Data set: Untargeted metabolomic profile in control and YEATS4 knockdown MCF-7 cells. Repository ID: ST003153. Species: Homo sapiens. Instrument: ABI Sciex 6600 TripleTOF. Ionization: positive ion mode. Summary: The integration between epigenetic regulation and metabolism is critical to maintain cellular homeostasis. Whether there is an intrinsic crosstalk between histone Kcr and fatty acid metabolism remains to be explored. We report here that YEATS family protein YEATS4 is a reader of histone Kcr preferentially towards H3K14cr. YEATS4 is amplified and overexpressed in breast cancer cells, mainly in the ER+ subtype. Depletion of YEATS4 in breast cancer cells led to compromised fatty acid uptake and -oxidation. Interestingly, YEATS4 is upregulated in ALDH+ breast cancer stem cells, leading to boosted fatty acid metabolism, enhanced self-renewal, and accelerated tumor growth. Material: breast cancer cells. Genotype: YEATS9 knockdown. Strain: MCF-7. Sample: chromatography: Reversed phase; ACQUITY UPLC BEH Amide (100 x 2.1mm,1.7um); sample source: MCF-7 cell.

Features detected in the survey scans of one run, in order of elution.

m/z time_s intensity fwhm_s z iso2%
857.211 447 2.0e3 4 2 -
854.922 447 1.4e3 3 2 -
306.088 448 3.2e3 16 - -
734.380 448 2.3e3 3 - -
142.030 449 3.4e3 14 - -
633.262 449 1.7e3 5 - -
470.279 449 1.5e3 9 - -
594.142 450 1.1e4 5 1 11
634.136 450 7.1e3 5 1 -
170.098 450 6.6e3 4 - -
235.643 450 5.6e3 6 - -
492.262 450 2.4e3 4 - -
225.023 450 2.3e3 6 - -
332.085 450 2.2e3 12 - -
500.249 450 1.6e3 5 2 -
243.035 450 3.0e3 7 - -
127.043 450 2.2e3 6 - -
158.956 450 1.5e3 8 - -
261.047 451 6.9e3 7 - -
310.213 451 2.0e3 37 - -
307.095 451 1.5e3 17 - -
340.042 452 4.0e3 7 - -
286.098 452 5.0e3 4 1 -
744.070 452 1.8e3 3 - -
1090.544 452 1.6e3 3 - -
722.090 453 9.3e3 3 1 12
619.019 453 5.6e3 3 - -
1178.156 453 5.4e3 3 1 -
803.143 453 2.7e3 3 - -
716.996 453 2.5e3 3 1 -
729.079 453 2.1e3 3 - -
274.984 453 2.1e3 3 - -
303.059 453 1.6e3 16 - -
280.106 453 1.5e3 10 - -
764.143 454 1.4e4 3 1 11
809.045 454 9.8e3 3 1 -
264.061 454 9.5e3 8 - -
1183.112 454 6.0e3 3 - -
292.994 454 4.7e3 3 - -
826.076 454 3.9e3 2 - -
536.188 454 3.3e3 15 1 -
625.190 454 2.3e3 3 - -
1008.123 454 1.5e3 4 - -
467.751 454 1.4e3 6 - -
1185.115 454 1.4e3 3 - -
786.128 454 5.7e3 2 1 -
969.199 454 2.3e3 4 - -
802.090 454 2.2e3 3 - -
244.050 454 1.8e3 8 - -
338.090 455 6.3e3 4 - -
518.278 455 2.6e3 6 - -
947.213 455 2.3e3 6 - -
531.158 455 1.1e4 14 - -
339.121 455 3.2e3 13 - -
610.211 455 2.3e3 8 - -
417.991 455 2.0e3 4 - -
518.145 455 1.9e3 5 - -
228.091 455 1.5e3 6 - -
587.243 456 4.2e3 2 - -
505.163 456 2.4e3 2 - -
286.067 457 1.4e4 2 1 -
276.084 457 9.4e3 2 1 -
71.075 457 3.4e3 14 - -
327.020 457 2.8e3 36 - -
543.116 457 2.6e3 4 - -
666.157 457 2.4e3 4 - -
463.115 457 2.3e3 3 - -
371.334 457 2.3e3 5 - -
521.166 457 1.4e3 6 - -
466.105 457 1.4e3 7 - -
194.052 457 1.4e3 6 - -
400.168 457 1.4e3 5 - -
104.110 457 1.0e4 16 - -
451.161 457 2.9e3 7 - -
342.033 457 2.7e3 17 - -
710.222 457 2.4e3 4 1 -
665.145 458 3.8e3 18 - -
237.206 458 2.0e3 32 - -
963.439 458 1.8e3 3 - -
591.132 458 1.7e3 9 - -
198.097 458 1.5e3 7 - -
389.136 459 9.4e3 12 - -
146.986 459 5.8e3 16 - -
366.036 459 4.0e3 16 - -
310.097 459 1.7e3 4 - -
795.230 459 1.7e3 14 1 -
167.072 459 1.5e3 17 - -
359.099 459 1.5e3 13 - -
449.105 459 1.5e3 11 - -
395.089 459 3.2e3 7 - -
364.716 459 1.7e3 6 - -
120.105 459 1.5e3 14 - -
469.174 459 1.5e3 11 - -
183.522 460 1.1e4 22 - -
320.009 460 4.5e3 14 - -
911.993 460 3.2e3 3 2 -
789.212 460 2.7e3 3 - -
187.087 460 2.5e3 16 - -
767.237 460 2.3e3 3 - -
592.189 460 2.2e3 4 - -
504.305 460 2.0e3 11 - -
847.220 460 1.6e3 9 - -
430.057 460 1.5e3 13 - -
391.300 460 1.5e3 14 - -
606.136 460 3.3e3 3 - -
332.579 460 2.3e3 6 - -
684.230 460 1.9e3 11 - -
551.231 460 1.8e3 6 - -
204.097 460 1.5e3 6 - -
584.159 461 1.5e4 6 1 30
222.037 461 5.8e3 15 - -
353.138 461 3.7e3 11 - -
450.038 461 2.9e3 13 - -
301.163 461 1.5e3 8 - -
369.159 462 1.4e4 15 1 -
446.101 462 7.7e3 4 - -
80.976 462 6.1e3 8 - -
676.368 462 2.8e3 2 - -
203.055 462 2.3e3 2 - -
811.638 462 2.1e3 3 - -
812.247 462 1.5e3 4 - -
685.235 462 1.5e3 10 - -
243.083 462 1.5e3 7 - -
591.124 462 1.5e3 7 - -
607.194 462 6.1e3 3 - -
665.150 462 4.7e3 4 1 -
325.055 462 3.2e3 5 - -
532.162 462 2.8e3 14 - -
342.028 462 2.8e3 8 - -
509.103 462 2.1e3 12 - -
283.030 462 1.7e3 9 - -
166.068 463 1.5e4 22 - -
438.721 463 7.5e3 2 - -
611.127 463 4.6e3 13 - -
629.175 463 4.1e3 4 - -
266.075 463 3.1e3 12 - -
439.228 463 2.8e3 2 - -
877.447 463 2.1e3 2 - -
725.318 464 2.2e3 4 - -
610.208 464 1.6e3 9 - -
633.121 464 1.6e3 6 - -
583.173 464 1.5e3 15 - -
327.024 464 1.4e3 7 - -
847.227 464 1.4e3 4 - -
429.057 464 6.7e3 11 - -
87.102 464 3.0e3 11 - -
326.031 464 1.6e3 7 - -
282.053 465 5.8e3 6 - -
83.012 465 3.4e3 12 - -
417.990 465 2.4e3 11 - -
406.163 465 2.3e3 2 - -
937.533 465 1.7e3 2 - -
1015.583 465 5.6e3 4 - -
550.223 465 5.2e3 3 - -
1015.725 465 4.7e3 4 - -
1015.438 465 2.6e3 3 - -
335.080 465 2.6e3 11 - -
715.893 465 1.9e3 3 2 -
344.074 465 1.6e3 8 - -
646.160 465 1.5e3 7 - -
731.272 465 1.4e3 6 - -
134.029 466 2.9e3 9 - -
234.917 466 2.1e3 14 - -
627.165 466 1.8e3 7 1 -
680.370 466 1.6e3 6 - -
1053.425 467 6.6e3 3 - -
879.025 467 4.9e3 6 - -
284.046 467 2.8e3 14 - -
1184.510 467 2.5e3 3 3 -
1053.629 467 1.0e4 9 1 -
878.197 467 6.9e3 4 3 -
1058.638 467 5.4e3 3 - -
556.161 467 2.7e3 9 - -
582.192 467 2.5e3 7 - -
689.243 467 2.2e3 4 - -
1058.830 467 1.9e3 6 - -
505.101 467 1.7e3 11 - -
324.073 467 1.4e3 4 - -
878.188 468 1.2e4 8 3 -
878.358 468 1.0e4 7 2 -
878.690 468 7.4e3 9 - -
915.214 468 4.9e3 2 1 25
1058.423 468 3.9e3 3 - -
244.048 468 2.1e3 26 - -
684.287 468 2.1e3 4 - -
766.100 468 2.1e3 7 - -
712.125 468 1.4e3 3 - -
1054.231 469 1.2e4 9 - -
1054.426 469 1.1e4 6 - -
372.561 469 7.5e3 4 - -
622.063 469 2.5e3 3 - -
938.010 469 2.4e3 2 2 -
625.386 469 1.5e3 2 - -
759.252 469 1.4e3 3 - -
937.070 469 1.4e3 2 - -
130.054 469 1.0e4 4 - -
1057.818 469 9.2e3 5 - -
669.107 469 8.6e3 6 1 53
298.582 469 7.5e3 3 - -
355.088 469 6.7e3 3 - -
667.103 469 4.6e3 2 - -
652.138 469 4.5e3 4 - -
538.147 469 4.4e3 3 - -
749.115 469 4.0e3 7 1 -
187.090 469 3.2e3 4 - -
647.175 469 2.7e3 6 1 -
242.576 469 2.0e3 6 - -
818.240 470 4.9e3 10 - -
550.149 470 4.7e3 6 1 23
275.579 470 4.0e3 3 - -
269.578 470 3.2e3 3 - -
1001.200 470 3.2e3 4 - -
595.175 470 2.5e3 4 - -
1057.840 470 2.3e3 5 - -
673.101 470 1.6e3 4 - -
308.598 470 5.9e3 4 - -
326.073 470 5.3e3 6 - -
645.325 470 3.7e3 2 - -
577.674 470 3.3e3 2 3 -
611.298 470 2.6e3 2 - -
565.161 470 2.4e3 19 - -
878.029 470 1.5e3 9 - -
568.162 471 3.7e3 9 - -
429.054 471 3.1e3 8 - -
688.086 471 2.5e3 2 - -
400.164 471 1.7e3 17 - -
594.138 471 1.6e3 7 - -
304.111 471 1.4e3 4 - -
204.160 472 4.3e3 10 - -
266.073 472 2.2e3 4 - -
834.216 472 2.1e3 8 - -
424.117 472 2.0e3 9 - -
394.104 472 1.0e4 9 - -
102.936 472 2.5e3 5 - -
819.247 472 2.3e3 6 - -
389.143 472 2.3e3 5 - -
1093.962 472 2.2e3 2 - -
1058.620 472 2.1e3 4 - -
536.183 472 1.8e3 4 - -
326.573 472 1.6e3 5 - -
657.149 472 1.4e3 10 - -
955.780 473 1.3e4 3 - -
955.907 473 1.2e4 3 - -
955.527 473 1.0e4 3 - -
849.475 473 7.6e3 2 - -
1092.181 473 5.5e3 3 - -
1092.026 473 4.4e3 3 - -
956.165 473 3.5e3 3 - -
1094.557 473 3.0e3 3 - -
1094.368 473 2.8e3 3 - -
542.091 473 1.5e3 10 - -
366.037 473 1.5e3 4 - -
699.422 473 1.5e3 14 - -
261.262 473 1.5e3 6 - -
1094.161 474 6.1e3 4 - -
562.331 474 5.6e3 4 2 -
628.374 474 4.8e3 3 - -
993.539 474 3.0e3 3 - -
936.009 474 2.4e3 4 2 -
625.012 474 2.1e3 3 - -
304.109 474 1.5e3 23 - -
601.358 474 8.8e3 7 1 -
815.449 474 8.6e3 2 - -
1073.233 474 4.3e3 7 1 -
775.245 474 2.1e3 8 - -
450.041 474 2.0e3 6 - -
1130.242 474 2.0e3 3 - -
187.087 474 1.8e3 13 - -
150.033 474 1.6e3 10 - -
645.164 474 1.4e3 6 - -
815.118 475 1.5e4 3 - -
611.335 475 1.4e4 3 2 -
1157.411 475 6.9e3 3 1 -
874.304 475 6.5e3 3 2 -
942.034 475 2.7e3 4 - -
388.126 475 2.4e3 3 - -
869.649 475 2.3e3 4 - -
759.125 475 1.4e3 3 - -
537.122 475 6.5e3 9 2 -
837.021 475 6.2e3 3 - -
1075.888 475 3.1e3 3 - -
404.041 475 2.6e3 6 - -
310.210 475 2.1e3 4 - -
329.019 475 2.0e3 19 - -
264.063 476 7.9e3 6 - -
484.134 476 4.9e3 6 1 -
1058.223 476 3.4e3 3 - -
345.093 476 2.6e3 13 - -
1102.500 476 1.4e3 3 - -
136.935 477 3.4e3 30 - -
371.618 477 2.9e3 4 - -
332.578 477 2.6e3 8 - -
977.409 477 2.4e3 4 - -
118.924 477 1.7e3 20 - -
958.475 477 1.5e3 4 - -
1059.863 477 1.3e4 3 - -
807.467 477 1.1e4 3 3 -
896.492 477 6.9e3 3 3 -
1060.155 477 6.8e3 3 - -
1060.012 477 6.3e3 3 - -
742.233 477 4.7e3 5 - -
667.873 477 3.8e3 3 - -
920.263 477 3.4e3 3 - -
920.507 477 2.5e3 3 - -
1060.297 477 2.4e3 3 - -
1059.726 478 1.2e4 3 - -
1059.580 478 1.2e4 3 - -
824.342 478 1.2e4 3 3 -
824.232 478 9.9e3 3 - -
930.134 478 5.4e3 3 - -
824.788 478 4.9e3 3 - -
926.880 478 3.6e3 2 - -
929.885 478 3.6e3 3 - -
1062.868 478 3.4e3 3 - -
698.418 478 3.3e3 9 - -
158.956 478 2.4e3 10 - -
320.013 478 2.0e3 9 - -
335.075 478 1.8e3 14 - -
616.190 479 2.8e3 6 - -
205.093 479 5.7e3 21 - -
925.278 479 5.0e3 3 - -
932.509 479 3.5e3 3 - -
978.392 479 3.3e3 2 1 -
140.006 479 3.2e3 96 - -
925.078 479 2.8e3 3 - -
925.477 479 2.7e3 4 - -
245.066 479 2.3e3 27 - -
224.085 479 1.9e3 27 - -
971.803 480 1.4e4 4 - -
863.819 480 1.3e4 3 - -
971.419 480 1.2e4 4 2 -
508.023 480 1.0e4 20 1 -
863.707 480 1.0e4 4 - -
264.059 480 8.8e3 31 - -
864.044 480 6.2e3 4 - -
1110.623 480 5.8e3 3 - -
1110.482 480 5.5e3 3 - -
873.555 480 4.5e3 4 1 -
1109.910 480 2.3e3 4 - -
661.201 480 2.0e3 3 - -
971.544 480 1.3e4 4 2 -
863.932 480 1.1e4 3 - -
701.084 480 7.6e3 3 3 -
864.151 480 6.8e3 3 - -
1110.193 480 6.4e3 3 - -
972.176 480 5.9e3 3 - -
1110.336 480 5.4e3 3 - -
1110.050 480 5.3e3 3 - -
777.432 480 4.5e3 4 - -
974.676 480 3.8e3 3 - -
974.545 480 3.7e3 4 - -
974.408 480 3.4e3 4 - -
1113.764 480 2.8e3 3 - -
673.034 480 2.3e3 3 - -
536.189 480 2.0e3 20 - -
1017.796 480 2.0e3 3 - -
908.499 481 6.5e3 3 - -
1036.553 481 6.1e3 3 1 -
526.313 481 5.0e3 3 - -
526.063 481 4.1e3 3 - -
1018.047 481 3.4e3 3 2 -
84.047 481 2.8e3 3 - -
971.303 481 2.6e3 4 - -
901.494 481 2.4e3 4 - -
341.043 481 1.8e3 9 - -
1037.895 481 1.7e3 4 - -
602.359 481 1.7e3 4 - -
128.076 481 1.6e3 16 - -
337.156 481 1.4e3 98 - -
681.626 482 8.9e3 3 - -
681.375 482 6.5e3 3 - -
1018.291 482 6.3e3 3 - -
682.125 482 3.5e3 3 - -
665.146 482 2.2e3 20 - -
259.030 482 1.8e3 8 - -
258.677 482 1.8e3 6 - -
470.162 482 1.5e3 11 - -
953.750 482 1.3e4 2 - -
953.999 482 1.0e4 2 - -
953.499 482 5.2e3 2 - -
954.256 482 4.7e3 3 - -
309.106 482 4.5e3 25 - -
759.006 482 3.5e3 2 - -
258.673 482 2.7e3 7 - -
825.116 482 2.1e3 2 - -
759.405 482 2.1e3 4 - -
310.101 482 2.0e3 21 - -
207.065 482 1.8e3 12 - -
247.103 483 1.4e4 13 1 -
991.527 483 5.2e3 3 - -
820.696 483 4.8e3 3 2 -
484.995 483 2.9e3 9 - -
349.088 483 2.3e3 20 - -
234.917 483 2.2e3 13 - -
147.083 483 2.1e3 13 - -
826.192 483 2.0e3 3 - -
450.035 483 2.0e3 9 - -
887.375 483 1.8e3 3 - -
286.097 484 4.2e3 16 - -
917.221 484 3.1e3 3 - -
